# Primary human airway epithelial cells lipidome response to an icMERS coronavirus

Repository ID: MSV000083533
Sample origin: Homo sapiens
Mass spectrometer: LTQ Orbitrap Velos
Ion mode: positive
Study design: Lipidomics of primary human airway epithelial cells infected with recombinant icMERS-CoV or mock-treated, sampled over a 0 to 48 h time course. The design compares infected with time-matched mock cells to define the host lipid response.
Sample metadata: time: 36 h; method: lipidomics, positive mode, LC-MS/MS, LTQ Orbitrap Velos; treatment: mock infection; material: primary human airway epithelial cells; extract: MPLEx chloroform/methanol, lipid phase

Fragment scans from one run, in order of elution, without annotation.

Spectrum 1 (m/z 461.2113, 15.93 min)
167.0291 [16] / 209.1971 [2] / 217.0916 [5] / 223.0859 [4] / 237.1876 [4] / 263.1296 [7] / 295.2097 [7] / 321.2439 [6] / 323.2646 [6] / 325.1704 [3] / 339.1224 [7] / 341.1198 [100] / 341.9076 [3] / 348.3026 [14] / 349.3565 [2] / 367.2010 [3] / 401.2602 [4] / 405.3087 [3] / 415.2303 [4] / 425.3045 [8] / 443.2031 [58] / 444.2164 [4]

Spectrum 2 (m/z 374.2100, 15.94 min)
254.2085 [5] / 255.2547 [2] / 270.1738 [2] / 311.2274 [2] / 318.1262 [6] / 321.3013 [3] / 339.2134 [3] / 341.2890 [3] / 342.2233 [72] / 343.1481 [3] / 355.1366 [2] / 356.2394 [100] / 357.1820 [13]

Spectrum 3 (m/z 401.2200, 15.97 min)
199.1970 [5] / 201.0677 [4] / 255.2908 [3] / 257.2844 [3] / 263.3048 [4] / 271.3341 [4] / 279.1992 [3] / 281.2283 [4] / 299.2021 [10] / 300.1950 [20] / 301.1951 [31] / 311.3595 [3] / 323.3004 [4] / 341.3531 [5] / 343.4162 [3] / 345.1665 [10] / 355.3714 [4] / 365.4210 [18] / 373.3246 [3] / 382.3882 [14] / 383.3518 [100] / 384.3613 [5]

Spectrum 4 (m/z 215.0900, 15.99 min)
187.1119 [100]

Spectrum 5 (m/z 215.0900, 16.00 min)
58.9270 [4] / 85.1145 [11] / 86.0727 [3] / 113.1087 [6] / 115.0467 [3] / 123.1270 [5] / 127.1089 [18] / 131.0470 [5] / 141.1308 [4] / 143.0822 [6] / 154.1508 [6] / 155.0911 [33] / 157.1008 [6] / 158.0482 [7] / 159.0557 [23] / 169.1824 [15] / 173.1183 [23] / 187.1614 [22] / 195.0783 [3] / 197.1360 [100] / 198.0921 [7] / 199.1886 [4]

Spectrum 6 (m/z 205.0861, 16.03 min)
98.9973 [3] / 105.0465 [5] / 109.1467 [9] / 120.9238 [4] / 126.9381 [4] / 135.1122 [37] / 149.0275 [100] / 173.1524 [4] / 179.7815 [6] / 187.1978 [21] / 197.9663 [5] / 200.0947 [4] / 201.1789 [25] / 202.1301 [5] / 203.1338 [30]

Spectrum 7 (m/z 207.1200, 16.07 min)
91.0544 [79] / 129.0700 [53] / 179.0857 [2] / 207.1170 [100]

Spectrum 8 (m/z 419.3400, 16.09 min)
256.2111 [2] / 257.2281 [2] / 270.2300 [2] / 271.2540 [3] / 365.3633 [2] / 381.3900 [10] / 382.4466 [10] / 383.3951 [100] / 384.2816 [2] / 401.3910 [14]

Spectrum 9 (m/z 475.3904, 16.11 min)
167.0945 [11] / 233.1098 [5] / 237.2540 [5] / 335.3256 [3] / 337.2220 [10] / 339.3309 [26] / 345.3481 [3] / 353.2919 [7] / 354.7065 [3] / 355.3573 [22] / 364.3726 [6] / 376.3132 [11] / 381.1850 [3] / 415.1577 [4] / 417.3517 [6] / 419.4303 [8] / 429.4492 [4] / 430.4131 [6] / 431.3149 [3] / 439.2777 [17] / 457.3468 [100] / 458.3335 [35]

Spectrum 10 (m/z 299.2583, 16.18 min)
101.0592 [3] / 105.0014 [65] / 135.0940 [5] / 167.0421 [7] / 169.2144 [4] / 181.0560 [6] / 195.0925 [9] / 199.0450 [23] / 203.2223 [5] / 207.0922 [4] / 213.0815 [4] / 215.1378 [8] / 221.1423 [30] / 225.2028 [6] / 239.2009 [18] / 241.2280 [4] / 243.1673 [14] / 253.1827 [6] / 257.2407 [9] / 271.2961 [23] / 281.1913 [100] / 282.2946 [45]

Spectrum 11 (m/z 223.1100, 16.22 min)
91.0532 [3] / 105.0615 [86] / 107.1283 [4] / 111.1455 [3] / 121.1595 [4] / 123.1269 [4] / 129.0523 [12] / 131.1454 [3] / 135.1656 [3] / 137.0852 [3] / 145.1188 [50] / 147.1933 [3] / 149.1961 [2] / 163.1444 [6] / 165.2095 [10] / 167.2113 [12] / 177.1006 [16] / 181.1476 [6] / 195.1717 [9] / 205.1494 [100] / 206.2008 [2] / 207.0949 [4]

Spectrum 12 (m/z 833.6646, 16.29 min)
251.0464 [12] / 281.3135 [24] / 282.1797 [15] / 355.0394 [82] / 356.1329 [75] / 357.1170 [13] / 383.2176 [15] / 417.2857 [40] / 430.2416 [12] / 503.1512 [34] / 504.2061 [12] / 627.3777 [15] / 634.5416 [11] / 648.7059 [70] / 703.5321 [10] / 745.6263 [33] / 746.5753 [60] / 747.6556 [100] / 773.5364 [14] / 774.4187 [11] / 815.5782 [74] / 816.5477 [22]

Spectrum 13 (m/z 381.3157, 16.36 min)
177.1334 [13] / 201.2104 [9] / 203.2455 [10] / 205.1957 [18] / 215.1335 [8] / 217.1244 [9] / 229.1405 [8] / 241.1376 [8] / 245.1858 [14] / 255.1974 [51] / 257.3078 [11] / 259.1481 [13] / 269.2160 [39] / 271.1638 [14] / 283.2119 [8] / 285.2751 [15] / 297.2374 [12] / 299.3146 [11] / 311.2611 [7] / 323.3538 [12] / 325.2275 [15] / 363.3205 [100]

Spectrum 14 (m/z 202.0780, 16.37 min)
90.1007 [4] / 114.1010 [3] / 141.1210 [46] / 142.0957 [43] / 143.0580 [6] / 144.9869 [5] / 156.1472 [7] / 159.1533 [5] / 160.9686 [6] / 177.0302 [3] / 178.0186 [3] / 183.2302 [3] / 184.1837 [100] / 185.1328 [29] / 192.9127 [5] / 200.1786 [3]

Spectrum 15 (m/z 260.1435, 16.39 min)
217.1228 [1] / 260.1437 [100]

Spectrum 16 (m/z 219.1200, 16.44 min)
91.0710 [49] / 95.0786 [10] / 107.1409 [10] / 111.1441 [11] / 119.0180 [6] / 121.0999 [7] / 123.1496 [23] / 135.1451 [61] / 137.0656 [11] / 141.1336 [22] / 147.1547 [4] / 149.0780 [41] / 159.0726 [27] / 161.0877 [25] / 163.1032 [52] / 173.1671 [29] / 177.2007 [24] / 178.0314 [11] / 191.1288 [33] / 200.1714 [6] / 201.1028 [100] / 204.0163 [5]

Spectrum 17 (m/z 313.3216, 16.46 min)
105.0325 [26] / 135.1514 [9] / 142.1329 [78] / 149.1821 [9] / 155.0897 [5] / 172.1790 [69] / 191.1164 [53] / 193.1630 [23] / 205.1587 [8] / 207.1323 [18] / 209.1988 [9] / 215.1737 [5] / 217.1841 [11] / 219.1736 [6] / 235.1690 [25] / 239.2834 [6] / 253.2027 [8] / 255.2789 [7] / 257.2290 [9] / 271.3269 [5] / 295.1836 [100] / 296.1190 [7]

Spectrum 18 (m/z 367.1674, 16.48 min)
105.1202 [4] / 229.0790 [4] / 239.1681 [10] / 245.1594 [15] / 247.1566 [19] / 249.1544 [4] / 255.2001 [7] / 261.1788 [7] / 263.0417 [7] / 283.1973 [5] / 285.2340 [4] / 289.1883 [4] / 293.2931 [4] / 307.2607 [14] / 309.2360 [12] / 310.3238 [6] / 311.1392 [22] / 321.2521 [10] / 331.3581 [12] / 348.2404 [7] / 349.2485 [100] / 350.2331 [8]

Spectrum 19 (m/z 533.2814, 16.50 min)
194.9551 [49] / 231.1663 [6] / 261.1418 [7] / 335.2183 [5] / 383.2168 [6] / 397.2660 [9] / 411.2463 [7] / 413.2822 [30] / 446.2540 [5] / 455.3938 [5] / 471.5366 [5] / 473.4125 [15] / 474.4128 [8] / 475.3803 [11] / 477.3122 [5] / 487.4759 [5] / 497.5011 [11] / 498.3499 [5] / 501.3016 [10] / 514.5185 [8] / 515.4072 [100] / 516.4254 [54]

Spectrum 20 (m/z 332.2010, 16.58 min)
210.1848 [8] / 211.1850 [8] / 212.1475 [16] / 219.2165 [16] / 226.2559 [8] / 230.2635 [8] / 247.1788 [8] / 248.2956 [7] / 255.2607 [10] / 262.3099 [9] / 272.2675 [8] / 276.3217 [7] / 287.2713 [5] / 288.1411 [15] / 290.2519 [11] / 296.1563 [13] / 297.1648 [31] / 300.3661 [6] / 304.2456 [6] / 314.2474 [100] / 315.2551 [54] / 323.8844 [5]

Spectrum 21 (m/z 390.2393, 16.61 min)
223.1041 [3] / 292.2629 [19] / 306.1783 [100] / 307.1105 [18] / 334.2680 [2] / 362.2776 [5] / 372.3696 [9] / 373.2451 [6]

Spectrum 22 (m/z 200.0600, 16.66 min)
139.1277 [9] / 140.1108 [24] / 158.0860 [100] / 159.0407 [5] / 165.1309 [4] / 182.1844 [9] / 183.1870 [4]

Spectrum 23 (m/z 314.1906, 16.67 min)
117.0857 [100] / 121.0710 [9] / 123.1521 [3] / 193.1324 [17] / 194.1619 [3] / 195.2356 [6] / 219.1426 [15] / 220.1451 [42] / 223.1671 [4] / 231.1634 [6] / 237.2324 [7] / 243.2364 [3] / 255.1709 [6] / 257.1882 [7] / 259.0449 [35] / 269.1981 [5] / 271.1163 [4] / 273.2273 [8] / 287.2698 [11] / 296.3651 [5] / 297.2463 [60] / 298.1909 [86]

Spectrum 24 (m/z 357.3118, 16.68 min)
105.0531 [4] / 217.0250 [5] / 219.0528 [9] / 225.1710 [4] / 227.1145 [5] / 228.2144 [4] / 233.1158 [5] / 235.1383 [5] / 237.0877 [28] / 239.0966 [3] / 245.1722 [4] / 251.1794 [4] / 253.1168 [4] / 279.2830 [5] / 297.2248 [3] / 299.1133 [5] / 301.1563 [9] / 311.1878 [4] / 321.2457 [8] / 325.2091 [4] / 339.1220 [100] / 340.1313 [33]

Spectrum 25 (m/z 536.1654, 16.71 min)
149.0451 [43] / 167.0556 [16] / 221.0845 [10] / 223.0640 [9] / 225.0437 [4] / 239.0952 [7] / 281.0515 [47] / 299.0622 [100] / 326.9659 [3] / 341.0179 [6] / 344.9769 [20] / 359.0291 [14] / 415.0371 [43] / 417.8579 [4] / 476.8715 [4] / 503.1068 [3]

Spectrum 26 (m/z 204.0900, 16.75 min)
144.0570 [6] / 149.0759 [3] / 167.9792 [2] / 190.1315 [2] / 197.1860 [14] / 198.1485 [42] / 199.0041 [24] / 200.0464 [100] / 201.1737 [6] / 202.0817 [70]

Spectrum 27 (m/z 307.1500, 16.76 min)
123.0947 [15] / 129.0525 [7] / 137.1450 [11] / 165.1300 [12] / 166.1969 [6] / 167.1356 [9] / 177.1326 [8] / 179.0931 [16] / 205.1683 [7] / 215.0890 [30] / 223.2446 [8] / 229.0735 [100] / 247.1909 [6] / 249.1931 [10] / 251.1756 [14] / 261.3098 [6] / 265.2347 [6] / 271.3243 [14] / 279.2526 [10] / 289.2640 [100] / 292.2225 [11] / 293.1934 [11]

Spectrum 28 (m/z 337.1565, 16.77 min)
167.1587 [6] / 179.1529 [4] / 191.2000 [4] / 193.1637 [3] / 195.1880 [3] / 209.1347 [5] / 217.1496 [4] / 231.1526 [8] / 233.1813 [10] / 245.2928 [4] / 249.2133 [3] / 259.1283 [23] / 263.2377 [4] / 276.2205 [4] / 277.1516 [5] / 279.2307 [5] / 281.1085 [5] / 291.2946 [7] / 295.2302 [7] / 301.2802 [12] / 319.2461 [100] / 320.1331 [6]

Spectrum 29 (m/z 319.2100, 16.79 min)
137.1301 [12] / 139.1237 [5] / 149.1086 [8] / 165.0845 [6] / 169.1055 [4] / 179.1063 [11] / 191.1890 [4] / 197.1252 [100] / 197.8369 [5] / 207.0281 [11] / 219.1941 [5] / 241.1479 [5] / 243.2382 [5] / 259.1989 [5] / 261.2643 [10] / 263.1756 [50] / 273.2401 [9] / 287.2652 [4] / 300.2873 [5] / 301.2323 [75] / 302.0952 [8] / 319.2110 [24]

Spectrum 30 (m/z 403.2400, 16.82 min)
166.1781 [7] / 169.1382 [7] / 255.2161 [6] / 267.2464 [6] / 271.2086 [7] / 281.3005 [6] / 283.3304 [18] / 297.2834 [5] / 329.2203 [20] / 343.2866 [8] / 344.3979 [6] / 345.2737 [7] / 347.2365 [26] / 357.2799 [7] / 359.2110 [9] / 361.4059 [5] / 367.3661 [13] / 368.3748 [11] / 375.3989 [7] / 384.4195 [13] / 385.2953 [100] / 386.2285 [27]

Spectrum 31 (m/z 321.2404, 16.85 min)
123.0649 [7] / 139.1837 [4] / 149.1473 [7] / 151.1638 [11] / 163.1726 [4] / 177.0814 [4] / 181.1362 [3] / 193.0929 [4] / 205.1355 [4] / 215.1302 [3] / 217.1921 [12] / 223.2059 [4] / 233.1396 [15] / 235.1253 [11] / 243.1564 [11] / 261.2445 [11] / 263.2820 [8] / 277.2676 [4] / 285.2901 [12] / 293.2346 [7] / 303.2747 [100] / 304.1495 [4]

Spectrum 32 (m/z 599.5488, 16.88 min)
140.1280 [3] / 348.3352 [5] / 460.4928 [58] / 461.3440 [2] / 486.5369 [10] / 487.4960 [100] / 488.3531 [3] / 581.4724 [4]

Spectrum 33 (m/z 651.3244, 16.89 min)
91.0545 [4] / 165.0402 [3] / 184.0742 [2] / 205.0999 [3] / 219.1177 [4] / 247.0965 [6] / 249.1108 [3] / 265.1086 [5] / 267.1229 [6] / 337.1418 [4] / 337.2052 [100] / 353.1359 [2] / 355.1542 [11] / 355.2157 [88] / 373.2255 [3] / 513.2392 [3]

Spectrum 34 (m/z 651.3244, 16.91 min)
337.1684 [100] / 351.2913 [3] / 353.2724 [3] / 355.0810 [11] / 359.2801 [3] / 394.9780 [4] / 443.2249 [17] / 519.6021 [4] / 521.4275 [3] / 531.3958 [4] / 575.2900 [4] / 577.3618 [3] / 591.4064 [8] / 592.5361 [3] / 593.5179 [15] / 605.4321 [3] / 607.3168 [6] / 615.4402 [3] / 619.3665 [6] / 633.3647 [28] / 634.3278 [8] / 642.8158 [4]

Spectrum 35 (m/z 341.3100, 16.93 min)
117.0807 [2] / 167.1502 [3] / 219.0688 [7] / 221.0569 [6] / 223.0685 [23] / 245.1061 [4] / 247.1147 [3] / 263.1758 [4] / 281.2270 [100] / 285.0970 [8] / 299.2187 [62] / 323.1850 [21]

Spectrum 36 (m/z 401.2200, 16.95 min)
269.2482 [6] / 271.1685 [5] / 279.1701 [6] / 283.2550 [5] / 297.2191 [6] / 299.3597 [8] / 300.2570 [5] / 301.3038 [9] / 311.3820 [9] / 323.2313 [14] / 339.2437 [5] / 340.3781 [5] / 341.2971 [15] / 343.2620 [6] / 345.2323 [14] / 355.2982 [8] / 359.3279 [5] / 365.3910 [19] / 369.1879 [6] / 382.4040 [17] / 383.3618 [100] / 384.3228 [11]

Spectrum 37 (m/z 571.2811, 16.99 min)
227.1909 [13] / 412.3028 [3] / 423.4440 [2] / 439.3446 [4] / 441.3495 [6] / 459.4070 [5] / 465.3418 [2] / 466.3704 [3] / 467.4036 [3] / 469.4281 [3] / 486.3085 [2] / 497.3989 [3] / 508.4351 [2] / 511.3832 [9] / 512.4499 [2] / 513.4467 [7] / 525.4459 [3] / 535.4528 [4] / 536.4512 [3] / 552.5997 [10] / 553.4525 [100] / 554.4435 [65]

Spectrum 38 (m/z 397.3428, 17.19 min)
184.0689 [18] / 203.1354 [9] / 219.1487 [14] / 263.2193 [7] / 267.2050 [7] / 275.1441 [5] / 277.0569 [15] / 279.1605 [6] / 289.1231 [7] / 297.1293 [44] / 298.2430 [7] / 309.2568 [6] / 323.2748 [8] / 337.2100 [44] / 338.2701 [9] / 339.2869 [10] / 341.1360 [8] / 351.2438 [7] / 361.2228 [11] / 365.1891 [16] / 379.2420 [100] / 380.2746 [29]

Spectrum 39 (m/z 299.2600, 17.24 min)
91.1234 [2] / 142.0771 [5] / 168.0707 [3] / 181.0783 [4] / 182.1113 [12] / 183.0666 [10] / 193.9770 [4] / 195.0932 [5] / 206.1591 [7] / 207.0947 [7] / 219.1082 [9] / 220.0887 [70] / 221.1096 [100] / 221.9455 [3] / 281.2029 [8]

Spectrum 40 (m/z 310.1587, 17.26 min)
105.0731 [16] / 118.1083 [6] / 129.0643 [18] / 153.0939 [9] / 167.1443 [9] / 168.0582 [9] / 181.0807 [7] / 182.0422 [13] / 193.1913 [6] / 194.1187 [9] / 198.2341 [7] / 205.1312 [69] / 206.2203 [82] / 217.0536 [20] / 218.1753 [42] / 219.0728 [27] / 231.1634 [70] / 232.0905 [100] / 282.1966 [12] / 292.2371 [31] / 293.3002 [14] / 295.1704 [13]

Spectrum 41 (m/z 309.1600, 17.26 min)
105.0855 [16] / 117.0542 [6] / 129.0401 [12] / 153.1007 [4] / 163.2121 [2] / 167.1328 [4] / 181.1328 [12] / 193.1384 [12] / 205.1553 [63] / 205.8644 [2] / 217.1293 [21] / 231.1319 [100] / 231.9355 [2] / 253.2451 [3] / 267.2938 [3] / 277.3036 [2] / 281.2456 [5] / 291.2830 [14] / 294.2039 [12] / 295.1899 [10]

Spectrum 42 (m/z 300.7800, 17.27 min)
140.1435 [100] / 141.1468 [7] / 263.7334 [33] / 264.2354 [11] / 291.7653 [4] / 300.7797 [89]

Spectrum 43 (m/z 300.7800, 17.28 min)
140.0649 [100] / 141.1532 [11] / 181.0317 [16] / 221.0694 [4] / 222.1225 [6] / 263.8139 [77] / 264.9206 [3] / 282.2498 [2] / 283.2705 [12] / 291.8178 [31]

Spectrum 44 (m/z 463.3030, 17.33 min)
193.0880 [20] / 239.1625 [5] / 247.1906 [12] / 323.2776 [6] / 325.2426 [15] / 341.2933 [12] / 343.2438 [9] / 349.3937 [7] / 350.2560 [5] / 370.7610 [10] / 376.2662 [11] / 385.0668 [5] / 401.4218 [7] / 403.3069 [12] / 405.2744 [91] / 407.1490 [15] / 427.3484 [13] / 428.2390 [5] / 431.4005 [8] / 444.4355 [9] / 445.3490 [100] / 446.2007 [36]

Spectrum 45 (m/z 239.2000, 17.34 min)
105.0315 [5] / 109.0742 [4] / 111.0729 [4] / 119.1173 [2] / 121.0623 [3] / 123.1275 [7] / 127.0377 [3] / 133.1067 [3] / 137.1031 [7] / 141.0743 [3] / 149.1743 [2] / 151.1084 [3] / 155.0598 [7] / 161.1065 [4] / 165.1097 [16] / 169.0651 [7] / 179.0818 [3] / 181.0805 [2] / 183.0627 [12] / 193.1790 [60] / 203.1474 [12] / 221.1547 [100]

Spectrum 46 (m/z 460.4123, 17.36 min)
140.0925 [8] / 205.0590 [6] / 220.2505 [5] / 271.1944 [4] / 286.1793 [6] / 321.2969 [28] / 322.2695 [6] / 339.2700 [5] / 340.2073 [21] / 341.1491 [6] / 347.3230 [7] / 348.3148 [100] / 349.3598 [6] / 400.1899 [9] / 403.3165 [7] / 404.2741 [21] / 414.4637 [5] / 415.3828 [5] / 425.2751 [5] / 442.2987 [38] / 443.2925 [23] / 445.3127 [9]

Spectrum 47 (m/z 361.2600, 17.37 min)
191.0534 [6] / 207.1549 [5] / 223.1078 [4] / 241.1146 [6] / 243.0824 [5] / 245.1457 [10] / 259.1979 [12] / 263.0719 [4] / 268.9807 [4] / 283.1849 [22] / 287.1227 [12] / 288.1696 [5] / 298.3432 [4] / 301.2492 [11] / 303.2782 [8] / 305.2260 [20] / 316.3026 [4] / 319.2883 [14] / 325.2561 [10] / 326.2816 [4] / 343.2159 [100] / 344.2762 [21]

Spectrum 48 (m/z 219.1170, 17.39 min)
91.0717 [100] / 105.1049 [7] / 111.1468 [4] / 125.1071 [3] / 135.1738 [7] / 141.0482 [92] / 145.1339 [12] / 148.1206 [6] / 149.1203 [3] / 159.0705 [3] / 173.1619 [3] / 175.1939 [3] / 177.2036 [4] / 178.1660 [4] / 201.1887 [3]

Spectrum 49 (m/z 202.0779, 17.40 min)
90.1089 [4] / 114.1280 [3] / 116.0159 [4] / 123.1105 [3] / 140.9803 [69] / 142.0555 [66] / 150.9808 [3] / 159.1501 [11] / 167.0446 [3] / 172.2071 [6] / 184.1401 [100] / 185.1368 [36] / 200.1345 [3]

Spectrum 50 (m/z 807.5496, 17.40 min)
563.3705 [44] / 581.3815 [7] / 591.3660 [3] / 629.4180 [4] / 647.4285 [100] / 665.4383 [29] / 720.4631 [3] / 731.4866 [8] / 749.4966 [7] / 807.5566 [4]

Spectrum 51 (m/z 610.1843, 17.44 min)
149.0450 [43] / 167.0556 [18] / 184.0740 [2] / 221.0845 [45] / 225.0433 [7] / 239.0951 [37] / 266.9989 [7] / 268.9786 [3] / 281.0515 [24] / 285.0099 [96] / 299.0621 [52] / 326.9648 [2] / 339.0367 [2] / 344.9768 [15] / 355.0703 [100] / 359.0306 [4] / 373.0822 [3] / 400.9853 [20] / 415.0368 [8] / 418.9957 [17]

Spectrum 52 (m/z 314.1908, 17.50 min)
105.0821 [26] / 105.9982 [16] / 171.1019 [6] / 183.0767 [5] / 184.1633 [8] / 193.1474 [5] / 194.1573 [14] / 202.1919 [9] / 207.1737 [11] / 208.1607 [17] / 209.1430 [6] / 210.2119 [8] / 217.1393 [7] / 218.2305 [7] / 219.1098 [26] / 219.9805 [3] / 235.1804 [11] / 236.1695 [25] / 254.0760 [3] / 271.3291 [5] / 296.2174 [100] / 297.2632 [75]

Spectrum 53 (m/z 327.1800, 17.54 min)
105.0563 [29] / 117.0865 [5] / 129.0574 [6] / 163.0636 [4] / 179.1172 [7] / 183.0888 [5] / 191.1356 [4] / 193.0854 [7] / 205.0766 [85] / 207.1006 [73] / 209.0878 [8] / 217.1203 [4] / 221.1243 [15] / 223.0994 [23] / 231.1378 [21] / 233.1688 [5] / 249.1421 [72] / 251.0033 [10] / 253.2427 [6] / 271.1826 [4] / 299.3423 [4] / 309.1809 [100]

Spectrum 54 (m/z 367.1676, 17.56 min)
105.1202 [3] / 145.1050 [8] / 149.1519 [3] / 176.0791 [3] / 201.1485 [3] / 237.2812 [2] / 245.2371 [10] / 247.0900 [16] / 249.0793 [11] / 263.1451 [3] / 265.2213 [4] / 293.1737 [3] / 307.1834 [11] / 309.2907 [4] / 311.1685 [9] / 321.1976 [10] / 331.2792 [9] / 335.2158 [4] / 339.3577 [4] / 348.4105 [11] / 349.2894 [100] / 350.4108 [12]

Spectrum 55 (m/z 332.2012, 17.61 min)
138.1827 [6] / 156.1729 [5] / 176.1425 [6] / 193.0962 [7] / 210.0605 [12] / 211.1376 [5] / 219.2723 [17] / 228.1608 [4] / 247.2333 [8] / 248.1953 [20] / 250.1526 [8] / 254.2047 [12] / 260.9440 [4] / 272.1569 [6] / 274.3402 [14] / 275.3195 [7] / 287.2421 [9] / 288.3619 [6] / 297.3163 [39] / 310.3052 [4] / 314.2740 [100] / 315.2676 [88]

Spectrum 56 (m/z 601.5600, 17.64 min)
140.0778 [4] / 349.2825 [5] / 460.4409 [15] / 461.4655 [49] / 462.4341 [30] / 487.4881 [30] / 488.4657 [100] / 489.4556 [55] / 490.2444 [3] / 496.3267 [7] / 516.2818 [6] / 583.4263 [4] / 584.4788 [2]

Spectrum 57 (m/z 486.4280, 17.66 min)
140.0814 [12] / 347.3403 [24] / 348.2975 [13] / 359.2216 [4] / 366.2326 [7] / 367.2222 [7] / 373.3167 [8] / 374.3622 [100] / 375.3019 [13] / 399.2706 [6] / 423.3123 [4] / 426.3535 [5] / 427.2997 [5] / 428.3080 [5] / 433.3129 [4] / 441.4307 [5] / 451.3470 [11] / 454.1730 [5] / 468.2996 [32] / 469.2813 [45] / 470.3123 [4] / 477.4822 [41]

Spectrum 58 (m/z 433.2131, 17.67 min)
105.0068 [10] / 207.1376 [6] / 208.9631 [7] / 210.9107 [7] / 309.3028 [8] / 311.2652 [13] / 313.1512 [38] / 319.0231 [6] / 320.9528 [59] / 321.8987 [5] / 322.9411 [57] / 326.1403 [7] / 339.3202 [5] / 373.2314 [7] / 375.3574 [7] / 377.3401 [9] / 387.3201 [10] / 388.3233 [6] / 397.3636 [9] / 401.3598 [5] / 415.3126 [100] / 416.3843 [17]

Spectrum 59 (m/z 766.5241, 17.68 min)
117.0914 [5] / 121.0648 [18] / 131.0702 [11] / 133.0860 [100] / 135.0807 [4] / 147.0805 [17] / 149.0960 [11] / 163.1129 [7] / 165.0913 [19] / 175.0961 [5] / 177.1127 [20] / 191.1083 [6] / 193.1238 [4] / 209.1191 [9] / 211.8308 [3] / 247.2057 [55] / 273.2207 [8] / 289.2527 [4] / 291.2325 [74] / 382.2577 [3] / 563.3712 [12] / 647.4267 [17]

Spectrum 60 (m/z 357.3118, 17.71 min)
105.0045 [6] / 193.0749 [3] / 219.1165 [23] / 221.1557 [3] / 223.0974 [4] / 233.1378 [3] / 235.1811 [8] / 236.1904 [11] / 237.1029 [30] / 238.1346 [4] / 239.0609 [4] / 245.2082 [4] / 263.1577 [4] / 265.3109 [4] / 283.2953 [8] / 301.1188 [29] / 302.2233 [4] / 311.3181 [5] / 315.2644 [4] / 321.2673 [14] / 339.2065 [100] / 340.2520 [20]
